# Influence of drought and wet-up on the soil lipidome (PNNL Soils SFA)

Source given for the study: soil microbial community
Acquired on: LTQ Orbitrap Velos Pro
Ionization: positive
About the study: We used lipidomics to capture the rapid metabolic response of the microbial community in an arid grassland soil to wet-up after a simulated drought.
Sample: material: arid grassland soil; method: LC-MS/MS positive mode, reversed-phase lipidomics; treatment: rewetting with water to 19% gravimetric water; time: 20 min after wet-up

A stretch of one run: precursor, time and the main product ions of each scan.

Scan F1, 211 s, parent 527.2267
(509.248,100.0)  (349.111,43.7)  (331.113,15.7)  (491.297,11.0)
(510.291,8.9)  (153.031,8.5)  (508.382,8.3)  (170.993,8.2)
(313.100,7.6)  (467.213,6.1)  (160.991,4.9)  (469.281,3.5)
(481.245,3.2)  (459.167,3.1)

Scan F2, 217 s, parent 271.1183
(253.143,100.0)  (243.121,25.2)  (254.087,24.0)  (225.191,22.4)
(229.207,20.1)  (211.139,12.0)  (213.200,11.9)  (252.248,10.2)
(215.104,9.8)  (185.169,6.9)  (174.972,6.8)  (189.156,6.2)
(239.127,6.0)  (183.179,5.7)

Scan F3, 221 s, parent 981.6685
(850.543,100.0)  (737.503,80.1)  (595.453,19.7)  (666.458,19.0)
(963.628,14.8)  (624.405,11.8)  (482.355,8.7)  (553.338,7.2)
(755.525,6.3)  (851.571,5.4)  (613.449,4.9)  (369.212,4.5)
(738.517,4.2)  (709.550,3.5)

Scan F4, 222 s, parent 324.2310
(306.143,100.0)  (307.196,44.0)  (222.039,12.6)  (289.215,7.4)
(288.160,6.7)  (296.160,6.6)  (221.079,6.3)  (240.056,5.6)
(305.208,5.1)  (292.156,4.9)  (265.121,4.7)  (278.138,4.0)
(226.127,3.9)  (253.192,3.7)

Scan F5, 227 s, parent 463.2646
(445.258,100.0)  (427.247,28.0)  (343.190,18.6)  (399.252,14.9)
(361.200,10.1)  (395.205,8.7)  (299.200,8.6)  (401.268,8.2)
(383.257,7.7)  (393.241,7.6)  (351.230,7.0)  (275.200,7.0)
(409.236,6.5)  (149.132,5.3)

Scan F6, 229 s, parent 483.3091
(465.299,100.0)  (483.312,71.1)  (447.289,65.0)  (135.116,59.7)
(395.257,33.0)  (133.101,31.6)  (225.075,29.8)  (397.237,26.3)
(415.247,21.8)  (243.174,20.8)  (391.226,20.6)  (329.174,20.2)
(409.237,18.3)  (341.174,16.7)

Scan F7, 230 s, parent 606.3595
(507.307,100.0)  (578.373,81.5)  (493.325,42.6)  (588.385,39.7)
(535.322,27.6)  (606.367,24.9)  (561.416,20.0)  (530.332,19.1)
(394.223,18.5)  (521.293,16.2)  (408.259,13.6)  (589.383,13.0)
(295.103,12.5)  (571.398,11.2)

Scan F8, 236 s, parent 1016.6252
(661.412,100.0)  (998.611,44.1)  (643.463,26.4)  (851.643,6.4)
(592.429,4.6)  (675.480,4.5)  (999.605,3.8)  (662.181,2.8)
(972.727,2.6)  (984.683,2.0)

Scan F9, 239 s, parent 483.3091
(465.300,100.0)  (483.313,94.2)  (447.289,64.0)  (135.117,50.6)
(395.257,37.5)  (225.075,25.0)  (397.237,23.7)  (133.101,21.6)
(243.174,20.8)  (409.236,19.0)  (415.247,18.7)  (391.226,18.5)
(329.174,16.0)  (339.194,15.6)

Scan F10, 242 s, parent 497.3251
(479.315,100.0)  (497.329,77.2)  (135.117,62.2)  (461.304,60.5)
(395.257,45.4)  (239.091,44.0)  (411.252,33.5)  (133.101,31.1)
(243.174,24.5)  (405.242,24.0)  (423.252,21.6)  (289.143,20.4)
(339.194,20.3)  (429.262,20.3)

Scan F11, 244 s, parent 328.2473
(294.184,100.0)  (310.146,16.2)  (293.216,12.3)  (311.168,10.8)
(292.145,6.6)  (275.172,5.9)  (170.037,5.4)  (158.167,3.0)
(202.138,2.7)  (198.985,2.6)  (198.090,2.5)  (172.133,2.3)

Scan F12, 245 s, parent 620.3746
(507.307,100.0)  (592.393,96.2)  (521.317,90.6)  (602.381,42.8)
(408.237,32.6)  (544.360,30.7)  (535.282,29.2)  (575.401,22.9)
(549.328,19.6)  (422.242,10.9)  (309.079,10.8)  (295.082,8.2)
(603.383,6.5)  (394.207,5.7)

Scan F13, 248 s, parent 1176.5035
(1158.656,100.0)  (1144.581,20.8)  (662.378,15.2)  (661.478,12.3)
(1118.567,11.8)  (1140.541,11.4)  (1159.582,8.9)  (1132.693,7.9)
(1076.170,5.9)  (1138.681,5.9)  (630.380,5.5)  (914.402,5.5)
(849.155,5.3)  (1116.456,5.0)

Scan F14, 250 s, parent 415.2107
(119.055,100.0)  (397.229,95.1)  (295.056,26.1)  (396.461,14.8)
(291.094,10.4)  (379.268,8.2)  (369.253,7.3)  (277.045,7.1)
(347.155,6.8)  (126.968,6.7)  (133.065,4.8)  (398.307,4.7)
(247.067,4.3)  (345.242,4.1)

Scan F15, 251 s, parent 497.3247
(479.315,100.0)  (497.329,73.9)  (461.304,68.2)  (135.117,63.8)
(395.256,47.7)  (239.091,41.6)  (411.252,32.1)  (133.101,28.8)
(243.174,23.2)  (147.080,22.9)  (289.142,22.4)  (429.263,22.3)
(423.252,21.9)  (343.190,21.6)

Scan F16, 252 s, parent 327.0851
(309.143,100.0)  (308.218,20.3)  (310.220,18.8)  (271.133,11.3)
(285.145,9.8)  (267.160,9.2)  (313.085,8.8)  (291.224,8.8)
(299.196,8.0)  (281.133,7.3)  (227.075,6.6)  (268.964,4.9)
(257.106,4.8)  (295.313,4.8)

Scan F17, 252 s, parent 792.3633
(775.392,100.0)  (517.188,59.6)  (774.591,52.9)  (431.158,36.8)
(327.018,28.8)  (240.948,23.5)  (345.048,23.2)  (603.224,20.9)
(499.000,18.8)  (413.003,17.9)  (689.225,15.9)  (671.143,11.7)
(585.310,11.7)  (154.943,9.8)

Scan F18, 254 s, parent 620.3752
(507.328,100.0)  (592.399,92.3)  (521.343,72.4)  (602.360,42.2)
(535.337,27.5)  (408.249,21.6)  (575.376,21.1)  (549.326,20.4)
(544.392,11.8)  (295.154,11.7)  (394.222,8.1)  (603.368,7.3)
(309.118,7.0)  (390.221,6.2)

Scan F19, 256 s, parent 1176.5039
(1158.605,100.0)  (1140.889,19.0)  (1144.555,14.8)  (1117.298,11.7)
(1108.672,10.8)  (1114.574,10.5)  (816.496,8.8)  (653.594,8.6)
(919.345,8.1)  (1127.671,8.0)  (1130.766,8.0)  (1138.559,7.8)
(1104.533,7.5)  (999.111,7.5)

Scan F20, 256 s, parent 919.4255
(901.572,100.0)  (900.932,26.0)  (883.474,23.9)  (859.366,16.2)
(805.454,10.4)  (887.516,10.2)  (843.398,9.4)  (902.489,9.2)
(884.430,8.6)  (851.517,8.5)  (861.566,7.6)  (891.611,7.5)
(875.514,5.6)  (825.784,4.9)

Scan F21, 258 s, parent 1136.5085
(326.996,100.0)  (671.245,88.4)  (517.215,86.4)  (431.132,81.9)
(499.089,78.8)  (413.129,78.6)  (603.267,77.2)  (689.405,73.6)
(585.349,69.1)  (345.124,57.0)  (240.945,54.0)  (757.426,49.9)
(584.665,39.8)  (1118.609,33.7)

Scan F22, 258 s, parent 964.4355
(155.070,100.0)  (241.106,10.4)  (259.117,4.3)  (173.080,4.3)
(345.154,2.2)

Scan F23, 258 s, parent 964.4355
(517.196,100.0)  (603.204,97.2)  (431.112,92.9)  (326.985,92.5)
(689.236,80.5)  (499.044,80.0)  (240.957,71.5)  (585.091,67.4)
(413.017,64.6)  (345.106,59.8)  (671.129,49.3)  (947.451,47.5)
(946.715,38.9)  (757.061,34.7)

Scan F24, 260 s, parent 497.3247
(479.315,100.0)  (497.329,75.5)  (395.256,67.6)  (461.305,65.6)
(135.116,65.0)  (239.091,42.6)  (147.080,39.3)  (133.101,32.3)
(145.065,27.9)  (411.251,27.5)  (423.251,26.3)  (339.194,25.6)
(243.174,25.4)  (289.142,24.7)

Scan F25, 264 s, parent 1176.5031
(1158.650,100.0)  (979.471,43.1)  (1144.616,38.8)  (1030.624,27.4)
(956.483,25.4)  (748.064,24.2)  (745.936,21.4)  (1132.693,19.9)
(863.473,17.9)  (1093.635,17.8)  (1118.705,14.5)  (679.355,14.1)
(695.500,13.0)  (1114.656,12.1)

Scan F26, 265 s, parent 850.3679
(832.551,100.0)  (833.532,30.0)  (571.124,17.3)  (814.541,16.5)
(815.523,15.2)  (327.187,7.2)  (818.518,7.1)  (792.510,6.4)
(599.489,6.0)  (489.256,5.2)  (627.617,4.1)  (822.555,3.9)
(796.493,3.8)  (806.422,3.5)

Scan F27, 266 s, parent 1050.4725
(517.145,100.0)  (603.332,78.3)  (431.114,73.0)  (326.987,71.2)
(499.311,64.2)  (241.064,57.5)  (689.282,56.1)  (345.166,52.0)
(413.223,50.0)  (585.243,49.7)  (1033.536,48.8)  (671.240,47.7)
(757.300,38.9)  (412.478,35.2)

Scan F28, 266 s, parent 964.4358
(155.070,100.0)  (241.106,10.7)  (259.117,4.8)  (173.080,4.4)
(345.153,2.1)

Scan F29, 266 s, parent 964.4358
(517.217,100.0)  (603.292,87.3)  (431.138,81.2)  (326.999,72.6)
(412.959,58.5)  (689.360,57.5)  (947.595,52.6)  (345.120,52.0)
(499.110,51.9)  (946.773,42.2)  (585.278,40.8)  (241.112,40.7)
(671.395,36.8)  (757.278,21.2)

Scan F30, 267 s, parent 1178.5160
(1160.588,100.0)  (599.193,32.9)  (1161.588,26.3)  (599.883,24.5)
(1142.691,21.9)  (1015.503,19.9)  (1134.796,16.2)  (1135.948,12.6)
(1022.628,8.3)  (565.091,8.0)  (1146.749,7.6)  (993.700,7.5)
(851.422,7.3)  (864.650,6.6)
